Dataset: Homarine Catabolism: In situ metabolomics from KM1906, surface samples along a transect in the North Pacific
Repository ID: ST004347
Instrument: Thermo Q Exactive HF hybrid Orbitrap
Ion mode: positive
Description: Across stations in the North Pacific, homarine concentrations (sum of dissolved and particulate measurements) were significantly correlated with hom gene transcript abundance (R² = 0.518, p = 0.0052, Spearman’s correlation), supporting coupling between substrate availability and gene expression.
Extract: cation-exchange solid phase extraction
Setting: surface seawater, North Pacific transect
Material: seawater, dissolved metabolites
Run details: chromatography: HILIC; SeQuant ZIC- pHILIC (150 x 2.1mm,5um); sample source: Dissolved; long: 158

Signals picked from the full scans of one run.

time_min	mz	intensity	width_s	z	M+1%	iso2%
17.91	100.051	2.0e4	14	-	-	-
17.91	234.134	1.9e4	83	-	-	-
17.91	490.893	1.7e4	15	-	-	-
17.91	121.101	1.6e4	10	-	-	-
17.91	548.756	1.6e4	8	-	-	-
17.91	202.144	1.6e4	15	-	-	-
17.93	581.761	3.5e4	15	-	-	-
17.93	603.743	3.2e4	16	-	-	-
17.93	562.720	2.4e4	15	-	-	-
17.93	198.185	2.2e4	33	-	-	-
17.93	111.081	1.9e4	251	-	-	-
17.93	183.102	1.8e4	46	-	-	-
17.93	129.091	1.7e4	30	-	-	-
17.93	764.671	1.6e4	7	-	-	-
17.93	109.065	1.6e4	45	-	-	-
17.93	124.042	1.6e4	18	-	-	-
17.93	214.180	1.6e4	26	-	-	-
17.94	278.862	7.1e4	19	-	-	-
17.94	341.862	4.9e4	22	-	-	-
17.94	576.806	3.0e4	13	-	-	-
17.94	359.872	1.9e4	19	-	-	-
17.94	598.788	1.8e4	8	-	-	-
17.96	382.889	6.7e4	21	-	-	-
17.96	557.762	2.0e4	11	-	-	-
17.96	124.097	1.7e4	48	-	-	-
17.96	552.806	1.6e4	9	-	-	-
17.96	320.929	1.6e4	12	-	-	-
17.98	495.849	2.7e4	20	-	-	-
17.99	363.844	3.3e4	24	-	-	-
17.99	325.885	2.0e4	28	-	-	-
18.01	124.041	2.3e4	18	-	-	-
18.01	404.871	2.1e4	22	-	-	-
18.01	484.832	1.6e4	7	-	-	-
18.01	105.070	1.6e4	19	-	-	-
18.02	640.787	2.6e4	6	-	-	-
18.02	584.791	2.5e4	10	-	-	-
18.02	368.827	2.0e4	26	-	-	-
18.04	303.903	2.1e4	50	-	-	-
18.04	261.144	2.0e4	43	-	-	-
18.04	412.816	1.8e4	9	-	-	-
